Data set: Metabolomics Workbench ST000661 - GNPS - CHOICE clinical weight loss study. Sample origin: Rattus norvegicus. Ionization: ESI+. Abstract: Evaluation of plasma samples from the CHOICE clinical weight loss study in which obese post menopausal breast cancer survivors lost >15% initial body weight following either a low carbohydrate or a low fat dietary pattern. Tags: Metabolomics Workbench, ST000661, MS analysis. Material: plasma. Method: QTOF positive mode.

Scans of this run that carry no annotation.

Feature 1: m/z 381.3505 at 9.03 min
{116.9687, 9};
{135.1144, 3};
{161.1307, 21};
{195.0367, 9};
{300.0002, 8};
{381.3532, 100}

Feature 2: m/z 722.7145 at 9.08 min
{59.0640, 13};
{123.1170, 1};
{184.0731, 1};
{264.2662, 3};
{265.2764, 1};
{369.3525, 2};
{370.3619, 2};
{425.3258, 1};
{425.3717, 4};
{425.3900, 1};
{449.3593, 2};
{452.2510, 1};
{463.3775, 1};
{575.5071, 2};
{579.5350, 1};
{581.5361, 1};
{581.5541, 3};
{646.6541, 1};
{704.7068, 1};
{705.5075, 3};
{722.7151, 100}

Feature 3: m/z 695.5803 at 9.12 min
{147.1157, 4};
{161.1322, 1};
{175.1539, 2};
{261.2521, 1};
{287.2731, 1};
{309.2411, 5};
{327.2398, 3};
{327.2546, 3};
{369.3507, 22};
{419.2987, 1};
{580.5395, 46};
{580.5901, 1};
{580.6115, 1};
{693.4141, 1};
{695.5823, 100}

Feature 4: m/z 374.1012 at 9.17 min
{73.0498, 12};
{74.0471, 5};
{75.0433, 6};
{268.0004, 14};
{268.9991, 21};
{269.9987, 42};
{271.9913, 5};
{284.0448, 14};
{356.0705, 21};
{358.0679, 100};
{374.1015, 9}

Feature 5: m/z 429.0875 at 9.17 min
{73.0496, 11};
{116.9681, 20};
{147.0647, 22};
{149.0525, 4};
{165.0902, 11};
{177.0905, 5};
{193.0187, 20};
{195.0356, 41};
{235.0662, 32};
{310.9994, 5};
{324.9902, 25};
{341.0183, 77};
{371.0569, 88};
{429.0878, 100}

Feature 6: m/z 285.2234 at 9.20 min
{86.0770, 4};
{129.0684, 13};
{131.0860, 9};
{141.0755, 5};
{155.1013, 10};
{157.0964, 5};
{159.0802, 2};
{201.1273, 27};
{267.2094, 25};
{285.2194, 100}

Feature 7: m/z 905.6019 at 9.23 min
{217.0191, 8};
{577.5056, 2};
{603.5647, 2};
{605.5389, 2};
{625.5192, 2};
{649.5268, 3};
{711.5717, 100};
{905.6059, 36}

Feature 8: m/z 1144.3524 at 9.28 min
{267.0019, 3};
{281.0499, 2};
{341.0140, 1};
{355.0736, 16};
{371.1036, 16};
{371.1309, 1};
{429.0887, 14};
{445.1191, 10};
{445.1341, 8};
{503.1093, 3};
{519.1453, 8};
{593.1497, 6};
{1144.3534, 100}

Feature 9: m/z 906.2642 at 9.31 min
{147.0658, 1};
{207.0323, 2};
{221.0848, 7};
{266.9999, 2};
{281.0526, 8};
{295.1039, 3};
{341.0194, 10};
{355.0717, 25};
{369.1230, 1};
{400.9874, 2};
{415.0384, 3};
{429.0912, 35};
{489.0568, 1};
{503.1103, 4};
{577.1284, 1};
{651.1481, 1};
{889.2382, 3};
{903.3955, 1};
{906.2650, 100}

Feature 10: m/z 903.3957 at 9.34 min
{355.0656, 4};
{603.5301, 44};
{604.5367, 39};
{605.5569, 5};
{639.2180, 5};
{709.5576, 100};
{843.1122, 15}

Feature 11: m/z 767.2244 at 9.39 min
{147.0658, 6};
{223.0610, 31};
{266.9978, 7};
{267.0077, 13};
{267.0300, 7};
{281.0487, 41};
{297.0812, 22};
{341.0132, 11};
{341.0225, 18};
{355.0706, 100};
{371.1057, 67};
{429.0928, 26};
{445.1187, 15};
{445.1392, 5};
{503.0987, 4};
{519.1226, 2};
{573.1680, 22};
{663.0969, 19};
{685.0225, 6};
{767.2240, 48}

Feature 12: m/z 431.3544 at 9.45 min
{116.9678, 21};
{134.9786, 5};
{152.9892, 2};
{195.0360, 71};
{237.0835, 100};
{431.3579, 12}

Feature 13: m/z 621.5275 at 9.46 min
{151.0762, 7};
{165.0910, 5};
{177.0846, 2};
{191.1064, 5};
{195.0333, 6};
{205.1295, 3};
{243.1020, 2};
{264.2656, 2};
{264.2800, 3};
{297.1602, 3};
{299.1632, 7};
{415.3601, 29};
{415.3804, 3};
{416.3657, 14};
{509.1856, 3};
{621.5255, 100}

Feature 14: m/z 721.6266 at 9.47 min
{59.0632, 7};
{184.0771, 2};
{439.3891, 5};
{451.2163, 15};
{580.5411, 24};
{580.5820, 3};
{606.5656, 3};
{721.6324, 100}

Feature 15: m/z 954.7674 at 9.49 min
{223.0591, 3};
{281.0511, 3};
{341.0161, 2};
{342.0208, 2};
{355.0706, 12};
{356.0710, 4};
{371.1013, 12};
{372.1026, 7};
{429.0894, 4};
{430.0923, 3};
{445.1289, 8};
{446.1269, 7};
{447.1200, 2};
{577.5234, 6};
{603.5375, 5};
{847.5219, 2};
{847.5876, 2};
{877.5897, 2};
{894.5596, 3};
{934.7809, 2};
{951.7245, 2};
{954.7719, 100}

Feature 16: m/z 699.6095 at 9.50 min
{120.9671, 6};
{131.0806, 2};
{135.1178, 1};
{161.1380, 4};
{163.1478, 3};
{175.1476, 2};
{187.1475, 2};
{197.0766, 2};
{203.1793, 2};
{243.2123, 3};
{287.2763, 1};
{303.2310, 3};
{395.3735, 2};
{397.3855, 52};
{429.2453, 2};
{579.5352, 25};
{579.5537, 5};
{601.5182, 30};
{697.3025, 3};
{699.6066, 100}

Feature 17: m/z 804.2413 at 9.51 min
{73.0487, 3};
{147.0656, 2};
{207.0317, 9};
{221.0843, 4};
{223.0631, 22};
{267.0000, 16};
{281.0514, 46};
{297.0844, 20};
{299.0634, 2};
{341.0191, 28};
{355.0711, 100};
{371.1022, 95};
{415.0364, 4};
{429.0898, 42};
{445.1217, 38};
{503.1093, 10};
{519.1417, 5};
{804.2397, 74}

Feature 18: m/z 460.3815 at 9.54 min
{57.0704, 1};
{151.0389, 7};
{167.0732, 24};
{177.0959, 2};
{179.0730, 2};
{182.0769, 5};
{195.0344, 1};
{205.1208, 9};
{217.0213, 1};
{217.1190, 1};
{221.1302, 4};
{418.3602, 5};
{431.3501, 30};
{460.3776, 100}

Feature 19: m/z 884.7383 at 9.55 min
{184.0735, 1};
{313.2767, 1};
{547.4801, 1};
{563.4615, 1};
{573.4914, 22};
{573.5399, 1};
{575.5071, 29};
{587.4663, 1};
{587.4906, 1};
{589.4875, 1};
{599.5060, 2};
{600.5095, 1};
{602.5248, 1};
{611.4695, 2};
{625.5177, 3};
{625.5456, 1};
{866.7801, 1};
{867.7078, 7};
{867.7680, 1};
{884.7482, 100}

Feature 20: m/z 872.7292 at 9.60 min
{263.2354, 2};
{561.4896, 17};
{573.4894, 18};
{574.4930, 2};
{575.5063, 100};
{577.5166, 4};
{599.5068, 53};
{601.5202, 16};
{616.5164, 3};
{854.7422, 3};
{855.7498, 27}

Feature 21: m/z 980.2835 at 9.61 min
{147.0659, 2};
{207.0327, 2};
{221.0847, 7};
{266.9995, 1};
{281.0524, 16};
{295.1040, 4};
{299.0626, 1};
{326.9671, 1};
{341.0194, 8};
{355.0718, 18};
{369.1231, 3};
{400.9860, 1};
{415.0386, 5};
{429.0909, 27};
{489.0573, 1};
{503.1099, 23};
{577.1281, 1};
{651.1495, 1};
{725.1664, 1};
{963.2590, 5};
{977.1704, 2};
{980.2834, 100}

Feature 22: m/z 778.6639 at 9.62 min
{193.0168, 4};
{209.0112, 2};
{221.0476, 22};
{237.0442, 4};
{461.2934, 7};
{473.3336, 27};
{481.4292, 9};
{489.3229, 3};
{491.3375, 7};
{505.4305, 2};
{519.4382, 8};
{533.4623, 2};
{561.4871, 6};
{713.5816, 8};
{725.6095, 9};
{731.5994, 3};
{743.6254, 100};
{760.6433, 4};
{760.6628, 3};
{761.6364, 10};
{778.6651, 53}

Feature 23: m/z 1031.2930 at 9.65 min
{69.0461, 4};
{297.0796, 4};
{343.0117, 8};
{355.0653, 9};
{359.0634, 2};
{371.0838, 4};
{371.1055, 7};
{431.0983, 3};
{445.1210, 2};
{446.1296, 4};
{447.1209, 3};
{449.0252, 2};
{643.0141, 28};
{661.0231, 5};
{819.0296, 6};
{836.9947, 3};
{837.0253, 14};
{837.0466, 23};
{1013.0433, 10};
{1013.0574, 3};
{1013.0977, 22};
{1031.2908, 100}

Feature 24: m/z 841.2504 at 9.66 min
{147.0656, 3};
{207.0324, 6};
{221.0850, 4};
{223.0630, 17};
{266.9997, 16};
{281.0515, 42};
{297.0828, 17};
{299.0627, 2};
{341.0175, 36};
{355.0709, 100};
{371.1024, 90};
{415.0383, 4};
{429.0892, 50};
{445.1207, 39};
{503.1092, 14};
{519.1418, 5};
{628.9962, 3};
{841.2514, 78}

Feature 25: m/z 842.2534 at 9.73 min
{223.0636, 20};
{267.0004, 14};
{281.0515, 34};
{282.0540, 9};
{297.0827, 12};
{341.0191, 25};
{342.0237, 8};
{355.0719, 78};
{356.0718, 32};
{357.0695, 19};
{371.1039, 72};
{372.1023, 20};
{373.1026, 15};
{429.0935, 38};
{430.0902, 11};
{431.0900, 10};
{445.1237, 25};
{446.1234, 13};
{545.4559, 8};
{629.9970, 13};
{824.0367, 9};
{842.2517, 100}

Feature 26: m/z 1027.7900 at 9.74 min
{207.0327, 2};
{223.0632, 3};
{267.0015, 3};
{281.0510, 9};
{297.0819, 4};
{341.0204, 9};
{355.0719, 28};
{356.0740, 6};
{371.1023, 30};
{372.1052, 10};
{429.0916, 12};
{430.0955, 4};
{445.1218, 13};
{446.1227, 5};
{503.1107, 2};
{519.1503, 2};
{520.1476, 2};
{757.5493, 2};
{942.7399, 2};
{997.8019, 3};
{1024.5833, 2};
{1027.7903, 100}

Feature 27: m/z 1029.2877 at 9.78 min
{223.0635, 7};
{266.9994, 5};
{281.0520, 11};
{282.0499, 7};
{341.0167, 7};
{342.0142, 14};
{355.0717, 41};
{356.0711, 24};
{357.0696, 18};
{371.1038, 27};
{372.0954, 11};
{373.0921, 15};
{373.1119, 5};
{374.1026, 7};
{429.0897, 6};
{430.1133, 5};
{445.1246, 18};
{446.1221, 9};
{447.1083, 5};
{835.0301, 7};
{1011.0251, 11};
{1029.2880, 100}

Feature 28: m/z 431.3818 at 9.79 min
{116.9685, 27};
{134.9788, 4};
{165.0909, 2};
{195.0363, 79};
{237.0836, 100};
{343.0182, 3};
{355.0754, 2};
{431.3833, 21}

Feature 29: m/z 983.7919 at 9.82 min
{59.0628, 3};
{898.6742, 24};
{898.7108, 30};
{898.7396, 14};
{923.7107, 100};
{923.7410, 4};
{925.7201, 89}

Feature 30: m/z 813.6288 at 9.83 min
{184.0731, 18};
{184.0922, 4};
{185.0761, 5};
{186.0813, 2};
{493.4289, 2};
{521.4688, 1};
{549.4846, 1};
{628.5393, 5};
{754.5467, 1};
{811.0732, 3};
{811.1443, 1};
{813.6288, 100}

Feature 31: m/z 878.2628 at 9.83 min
{73.0480, 2};
{147.0660, 3};
{207.0310, 6};
{221.0836, 5};
{223.0636, 16};
{266.9984, 15};
{281.0509, 38};
{295.1061, 3};
{297.0838, 14};
{299.0621, 3};
{341.0183, 32};
{355.0709, 100};
{359.0294, 2};
{371.1020, 84};
{415.0406, 4};
{429.0904, 49};
{445.1201, 37};
{503.1099, 11};
{519.1413, 6};
{878.2611, 80}

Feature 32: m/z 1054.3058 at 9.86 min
{147.0651, 1};
{207.0321, 2};
{221.0847, 8};
{266.9995, 1};
{281.0519, 12};
{295.1038, 4};
{299.0630, 1};
{326.9676, 1};
{341.0186, 5};
{355.0715, 27};
{369.1231, 2};
{400.9848, 1};
{415.0376, 4};
{429.0900, 17};
{489.0561, 1};
{503.1092, 14};
{577.1276, 5};
{799.1854, 1};
{1021.2461, 1};
{1037.2762, 6};
{1050.9507, 2};
{1054.3022, 100}

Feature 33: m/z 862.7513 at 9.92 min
{264.2703, 12};
{551.5048, 100};
{558.5598, 9};
{563.4992, 2};
{577.5159, 3};
{589.4817, 5};
{589.5049, 3};
{603.5527, 2};
{845.7239, 13};
{845.7659, 2}

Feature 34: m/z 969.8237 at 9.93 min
{133.1009, 4};
{203.1802, 7};
{204.1811, 3};
{269.2279, 7};
{270.2304, 4};
{287.2370, 5};
{288.2391, 4};
{337.2758, 3};
{361.2759, 13};
{362.2798, 7};
{622.4937, 5};
{623.5044, 15};
{624.5078, 20};
{645.4836, 20};
{647.5060, 39};
{648.5106, 100};
{650.5297, 4};
{669.5018, 6};
{949.7285, 100};
{952.7572, 17};
{966.6895, 4}

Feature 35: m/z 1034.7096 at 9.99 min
{875.7100, 4};
{876.7047, 6};
{876.7394, 3};
{939.5503, 4};
{949.7321, 86};
{949.7927, 4};
{952.7472, 2};
{954.6770, 2};
{976.7391, 10};
{976.7736, 4};
{985.8199, 2};
{990.7244, 2};
{1034.7183, 100}

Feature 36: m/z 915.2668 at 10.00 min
{223.0645, 8};
{262.2546, 5};
{264.2686, 9};
{266.9993, 11};
{281.0523, 26};
{297.0843, 11};
{341.0207, 23};
{355.0716, 72};
{371.1024, 64};
{415.0374, 4};
{429.0904, 33};
{445.1224, 31};
{503.1100, 8};
{519.1371, 4};
{577.5184, 5};
{601.5251, 4};
{603.5367, 100};
{604.5403, 4};
{610.5934, 13};
{615.4995, 5};
{897.7601, 16};
{915.2725, 80}

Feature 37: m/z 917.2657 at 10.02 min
{223.0652, 8};
{267.0006, 15};
{281.0517, 23};
{282.0540, 7};
{297.0831, 8};
{341.0195, 18};
{342.0179, 7};
{355.0710, 51};
{356.0724, 25};
{357.0704, 17};
{371.1039, 49};
{372.1042, 23};
{373.1015, 20};
{429.0901, 20};
{430.0913, 12};
{431.0913, 9};
{445.1211, 17};
{446.1232, 12};
{447.1188, 11};
{604.5422, 12};
{605.5445, 17};
{917.2759, 100}

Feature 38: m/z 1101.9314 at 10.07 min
{184.0732, 10};
{195.0361, 2};
{371.1067, 1};
{623.4000, 1};
{645.4887, 1};
{671.5026, 1};
{711.4949, 1};
{797.6914, 4};
{918.8626, 1};
{975.7432, 22};
{975.8348, 1};
{1041.7151, 1};
{1042.8611, 1};
{1098.4645, 1};
{1101.9291, 100}

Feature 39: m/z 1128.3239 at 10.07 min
{147.0656, 1};
{207.0324, 2};
{221.0845, 7};
{266.9992, 1};
{281.0521, 9};
{295.1041, 4};
{299.0625, 1};
{341.0193, 5};
{355.0715, 21};
{369.1234, 3};
{400.9851, 1};
{415.0374, 3};
{429.0904, 24};
{489.0568, 1};
{503.1090, 9};
{577.1281, 3};
{651.1488, 2};
{873.2066, 1};
{1095.2670, 1};
{1111.2949, 8};
{1124.7426, 2};
{1128.3218, 100}

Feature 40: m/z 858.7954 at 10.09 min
{263.2363, 3};
{559.4734, 6};
{561.4901, 100};
{563.5057, 5};
{575.5078, 4};
{585.4893, 4};
{599.5059, 63};
{601.5198, 4};
{841.7340, 27}

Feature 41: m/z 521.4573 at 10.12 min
{73.0493, 3};
{147.0658, 6};
{148.0672, 4};
{149.0667, 3};
{151.0422, 3};
{207.0336, 5};
{223.0625, 8};
{265.0235, 4};
{267.0013, 3};
{267.0211, 7};
{281.0538, 28};
{282.0550, 15};
{283.0488, 31};
{299.0591, 6};
{327.9821, 3};
{328.9685, 11};
{341.0203, 3};
{343.0153, 15};
{416.0556, 3};
{417.0354, 7};
{505.1125, 15};
{521.4630, 100}

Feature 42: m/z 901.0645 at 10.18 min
{263.2378, 3};
{338.2815, 3};
{339.2867, 3};
{340.2871, 3};
{576.5139, 8};
{577.5154, 21};
{578.5151, 29};
{579.5227, 14};
{599.5065, 14};
{600.5109, 42};
{601.5181, 99};
{602.5251, 71};
{603.5304, 100};
{605.5435, 2};
{625.5118, 5};
{626.5159, 8};
{627.5233, 6};
{851.7094, 5};
{865.7621, 5};
{883.7717, 63};
{897.9347, 3}

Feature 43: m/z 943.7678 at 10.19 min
{203.1808, 6};
{259.2446, 4};
{265.2523, 6};
{269.2318, 5};
{287.2420, 7};
{337.2722, 9};
{339.2912, 12};
{575.5037, 11};
{599.5088, 5};
{599.5961, 4};
{601.5204, 100};
{623.5066, 37};
{625.5208, 29};
{627.5402, 4};
{639.5890, 5};
{877.7321, 7};
{887.7647, 3};
{901.7374, 4};
{905.7448, 5};
{905.7769, 6};
{922.8000, 5};
{940.7230, 4}

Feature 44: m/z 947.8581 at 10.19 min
{203.1796, 7};
{269.2273, 7};
{287.2381, 6};
{288.2410, 3};
{313.2747, 11};
{314.2787, 6};
{339.2910, 10};
{340.2950, 5};
{599.5081, 21};
{600.5097, 41};
{602.5261, 3};
{624.5144, 4};
{625.5226, 58};
{626.5270, 100};
{628.5435, 5};
{647.5019, 4};
{648.5103, 8};
{673.5239, 5};
{674.5259, 12};
{912.7563, 3};
{930.7708, 32};
{944.7733, 6}

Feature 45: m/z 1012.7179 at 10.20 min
{195.0367, 5};
{927.7402, 100};
{927.7762, 30};
{952.7338, 3};
{953.7573, 8};
{1012.7266, 87}

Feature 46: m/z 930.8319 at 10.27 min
{626.5871, 20};
{650.5235, 1};
{916.7474, 2};
{927.8337, 1};
{930.8235, 100}

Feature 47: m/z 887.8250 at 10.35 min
{263.2377, 3};
{563.5075, 3};
{575.5119, 3};
{577.5201, 5};
{583.5304, 4};
{587.5031, 7};
{588.5075, 14};
{589.5217, 55};
{590.5257, 100};
{591.5344, 3};
{592.5393, 10};
{599.5037, 31};
{600.5095, 65};
{601.5242, 4};
{602.5259, 10};
{605.5167, 4};
{614.5233, 5};
{625.5250, 3};
{631.5275, 4};
{852.7556, 5};
{870.7652, 49};
{884.9436, 3}

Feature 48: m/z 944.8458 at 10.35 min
{264.2702, 1};
{265.2724, 1};
{297.2561, 1};
{315.2679, 1};
{337.2800, 1};
{339.2915, 2};
{551.5065, 1};
{575.5071, 15};
{577.5253, 2};
{601.5172, 2};
{603.5395, 11};
{615.6352, 1};
{616.6353, 2};
{623.5310, 1};
{625.5202, 6};
{627.5372, 9};
{627.5807, 1};
{640.6049, 9};
{651.5370, 12};
{907.7837, 3};
{924.8149, 2};
{944.8468, 100}

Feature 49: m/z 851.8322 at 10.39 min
{240.2427, 2};
{264.2444, 3};
{548.4822, 3};
{549.4835, 5};
{550.4927, 4};
{551.5002, 14};
{552.5092, 34};
{553.5125, 44};
{554.5152, 32};
{575.5170, 8};
{575.6913, 2};
{576.5099, 41};
{577.5125, 100};
{578.5177, 79};
{579.5332, 7};
{580.5308, 4};
{605.5460, 3};
{606.5453, 3};
{800.6329, 3};
{834.7630, 3};
{849.0519, 2}

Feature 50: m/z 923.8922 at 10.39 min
{264.2686, 17};
{265.2718, 8};
{282.2798, 3};
{575.4996, 3};
{576.5158, 6};
{577.5093, 2};
{601.5217, 5};
{601.6139, 6};
{602.5280, 7};
{603.5355, 7};
{603.5579, 3};
{618.6219, 38};
{618.6451, 12};
{619.6246, 100};
{623.5018, 3};
{624.5132, 4};
{625.5244, 6};
{626.5248, 3};
{650.5204, 4};
{905.8550, 4};
{905.8748, 7};
{906.7598, 6}

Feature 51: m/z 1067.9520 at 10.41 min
{184.0729, 18};
{282.0505, 2};
{283.0507, 1};
{341.0165, 1};
{343.0197, 1};
{355.0677, 4};
{356.0717, 3};
{357.0666, 3};
{360.0644, 1};
{371.1058, 3};
{372.1105, 2};
{373.1039, 3};
{374.0998, 2};
{429.0875, 2};
{431.0939, 1};
{445.1171, 1};
{446.1256, 1};
{447.1207, 2};
{448.1204, 1};
{783.6780, 3};
{979.7906, 3};
{1067.9509, 100}

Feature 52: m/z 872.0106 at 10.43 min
{263.2388, 7};
{263.2456, 7};
{263.2622, 10};
{265.2772, 10};
{287.2423, 16};
{355.0704, 22};
{572.4867, 22};
{573.4900, 100};
{574.4948, 72};
{575.5058, 11};
{577.5184, 15};
{589.5605, 15};
{598.5029, 36};
{599.5150, 13};
{600.4957, 8};
{600.5049, 15};
{600.5338, 19};
{601.5159, 8};
{629.5415, 12};
{836.7265, 22};
{853.7287, 60};
{854.7321, 39}

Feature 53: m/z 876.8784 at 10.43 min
{263.2361, 3};
{264.2407, 3};
{265.2508, 3};
{575.5050, 27};
{576.5093, 71};
{577.5148, 100};
{578.5244, 70};
{579.5277, 73};
{601.5206, 25};
{602.5253, 77};
{603.5287, 94};
{605.5437, 3};
{841.7603, 3};
{859.7709, 24};
{874.0127, 6}

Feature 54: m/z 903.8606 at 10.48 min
{263.2364, 3};
{553.5132, 3};
{577.5204, 6};
{578.5253, 6};
{579.5280, 7};
{580.5319, 4};
{599.5069, 10};
{600.5117, 12};
{601.5170, 35};
{602.5222, 38};
{603.5338, 79};
{604.5399, 100};
{605.5457, 52};
{606.5497, 41};
{607.5552, 4};
{627.5370, 3};
{628.5396, 4};
{629.5482, 9};
{630.5479, 9};
{868.7845, 5};
{885.7839, 3};
{886.7914, 38}

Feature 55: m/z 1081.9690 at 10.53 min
{184.0735, 14};
{649.5251, 1};
{675.5373, 1};
{797.6970, 4};
{931.7756, 11};
{1078.4999, 1};
{1081.9675, 100}

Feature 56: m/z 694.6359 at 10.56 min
{234.2235, 2};
{369.3496, 5};
{370.3582, 31};
{371.3575, 39};
{372.3621, 23};
{373.3742, 7};
{407.2589, 3};
{579.5367, 100};
{677.6152, 2};
{694.6359, 22}

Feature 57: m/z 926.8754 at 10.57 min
{203.1794, 6};
{269.2265, 7};
{287.2375, 11};
{339.2910, 7};
{341.3068, 6};
{577.5203, 14};
{599.5040, 4};
{603.5347, 10};
{605.5524, 100};
{625.5205, 30};
{627.5372, 35};
{653.5532, 16};
{891.7800, 3};
{909.7951, 30};
{923.8756, 3}

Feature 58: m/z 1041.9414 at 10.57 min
{203.1800, 2};
{259.2469, 1};
{287.2387, 1};
{287.2687, 1};
{339.2878, 1};
{341.3054, 2};
{367.3268, 1};
{369.3533, 25};
{577.5225, 4};
{599.5051, 1};
{603.5341, 2};
{605.5521, 17};
{625.5181, 7};
{627.5358, 5};
{653.5498, 3};
{653.5830, 1};
{671.5865, 1};
{673.5960, 4};
{737.6880, 1};
{883.7574, 1};
{988.7924, 2};
{1041.9392, 100}

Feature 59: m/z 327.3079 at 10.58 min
{83.0900, 2};
{98.9841, 8};
{105.0732, 4};
{119.0873, 9};
{147.1151, 13};
{173.1581, 8};
{201.1571, 3};
{215.1737, 9};
{327.3072, 100}

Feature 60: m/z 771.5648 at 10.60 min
{147.1186, 2};
{161.1316, 1};
{203.1919, 2};
{252.2734, 3};
{264.2649, 3};
{264.2791, 2};
{342.1156, 1};
{343.1974, 56};
{369.3539, 18};
{403.2152, 3};
{769.1052, 1};
{771.5645, 100}

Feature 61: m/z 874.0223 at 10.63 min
{245.2293, 3};
{261.2200, 4};
{263.2436, 2};
{337.2783, 2};
{563.4992, 5};
{565.5210, 16};
{573.4896, 5};
{574.4947, 9};
{575.5051, 36};
{575.5366, 7};
{576.5096, 100};
{577.5198, 16};
{591.5380, 22};
{599.5038, 18};
{600.5095, 45};
{600.6064, 2};
{602.5243, 19};
{603.5464, 3};
{605.5497, 3};
{605.5645, 2};
{838.7285, 6};
{856.7515, 33}

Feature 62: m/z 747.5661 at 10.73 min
{119.0819, 1};
{135.1201, 1};
{147.1199, 5};
{163.1555, 1};
{184.0736, 2};
{193.1961, 1};
{201.1724, 1};
{205.1948, 2};
{243.2177, 2};
{257.2338, 2};
{259.2422, 1};
{319.1950, 23};
{319.2154, 2};
{351.2278, 2};
{369.3521, 21};
{369.3723, 7};
{379.2151, 17};
{671.5612, 5};
{745.1898, 4};
{747.5627, 100}

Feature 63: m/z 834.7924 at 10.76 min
{184.0727, 26};
{184.0871, 3};
{327.2299, 24};
{397.3854, 3};
{401.1603, 6};
{402.1549, 12};
{537.4846, 14};
{537.5256, 100};
{549.4927, 3};
{561.4903, 10};
{561.5251, 47};
{561.5522, 11};
{563.5438, 5};
{565.5462, 9};
{575.5035, 43};
{577.5145, 3};
{589.5806, 3};
{723.6091, 96};
{775.5334, 5};
{817.7577, 16};
{831.9667, 3};
{834.7845, 93}
